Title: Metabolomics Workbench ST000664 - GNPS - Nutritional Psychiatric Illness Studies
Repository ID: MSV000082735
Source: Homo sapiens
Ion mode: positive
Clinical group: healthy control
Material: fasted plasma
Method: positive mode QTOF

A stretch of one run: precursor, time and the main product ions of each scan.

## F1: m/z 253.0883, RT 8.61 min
(59.063,47)
(88.937,3)
(114.953,2)
(116.968,72)
(134.978,7)
(152.989,2)
(195.037,100)
(253.091,9)

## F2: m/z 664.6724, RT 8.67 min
(59.062,13)
(266.283,1)
(278.280,3)
(279.287,4)
(280.292,1)
(297.303,1)
(298.295,1)
(369.357,1)
(552.325,1)
(606.623,1)
(608.405,1)
(616.632,1)
(628.632,3)
(629.535,2)
(644.637,1)
(646.642,19)
(647.538,2)
(647.562,1)
(662.539,1)
(664.668,100)

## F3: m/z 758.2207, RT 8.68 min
(147.065,1)
(184.073,35)
(207.040,1)
(221.085,3)
(281.054,12)
(299.063,2)
(341.016,6)
(355.069,6)
(415.037,6)
(429.085,7)
(503.103,11)
(756.135,1)
(758.218,100)

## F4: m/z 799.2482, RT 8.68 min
(59.063,4)
(184.071,8)
(217.017,50)
(393.039,2)
(411.047,100)
(587.049,7)
(605.079,30)
(760.569,2)
(782.559,4)
(799.246,52)

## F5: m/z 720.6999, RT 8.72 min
(59.062,9)
(184.073,3)
(264.273,1)
(369.346,1)
(579.536,12)
(644.631,4)
(660.623,1)
(662.644,1)
(703.596,1)
(720.695,100)

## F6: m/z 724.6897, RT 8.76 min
(59.063,7)
(59.072,2)
(121.102,1)
(135.121,2)
(137.128,2)
(147.117,3)
(201.160,6)
(264.268,6)
(320.233,2)
(339.246,2)
(369.352,48)
(370.359,12)
(371.357,11)
(434.354,5)
(618.612,3)
(618.627,12)
(619.632,12)
(625.637,8)
(658.639,5)
(680.594,7)
(689.584,3)
(707.500,13)
(707.597,3)
(724.692,100)

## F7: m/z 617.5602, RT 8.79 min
(59.062,38)
(133.096,2)
(369.354,18)
(370.357,53)
(441.986,9)
(600.505,3)
(617.561,100)

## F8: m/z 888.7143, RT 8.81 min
(59.063,8)
(184.073,7)
(195.036,25)
(253.089,100)
(694.681,20)
(743.444,2)
(806.555,2)
(816.606,2)
(828.447,6)
(828.543,2)
(830.711,35)
(851.741,2)
(853.717,8)
(870.725,7)
(888.725,56)

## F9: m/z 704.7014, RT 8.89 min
(59.061,7)
(184.073,100)
(185.075,20)
(335.223,13)
(336.228,4)
(337.281,6)
(369.354,10)
(370.355,9)
(407.358,17)
(618.622,4)
(669.572,25)
(686.584,16)
(702.272,11)
(704.702,74)

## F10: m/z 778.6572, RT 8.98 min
(129.106,2)
(164.979,2)
(193.016,2)
(209.009,7)
(221.048,10)
(237.045,5)
(253.041,3)
(425.318,2)
(461.297,5)
(467.421,2)
(473.327,10)
(473.348,6)
(479.308,6)
(489.312,3)
(491.340,11)
(519.435,5)
(521.447,2)
(521.465,7)
(547.475,31)
(549.486,18)
(575.498,17)
(575.522,11)
(595.490,3)
(672.641,2)
(672.660,4)
(725.583,5)
(725.610,7)
(743.618,76)
(760.639,2)
(761.639,19)
(778.651,100)

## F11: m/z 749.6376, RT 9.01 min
(59.062,7)
(264.268,13)
(282.279,2)
(432.353,3)
(433.357,4)
(451.369,3)
(602.607,2)
(614.625,6)
(632.634,63)
(650.646,19)
(749.633,100)

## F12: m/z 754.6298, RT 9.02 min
(184.072,3)
(571.470,3)
(670.498,2)
(672.628,100)
(695.468,4)
(713.364,2)
(754.632,38)
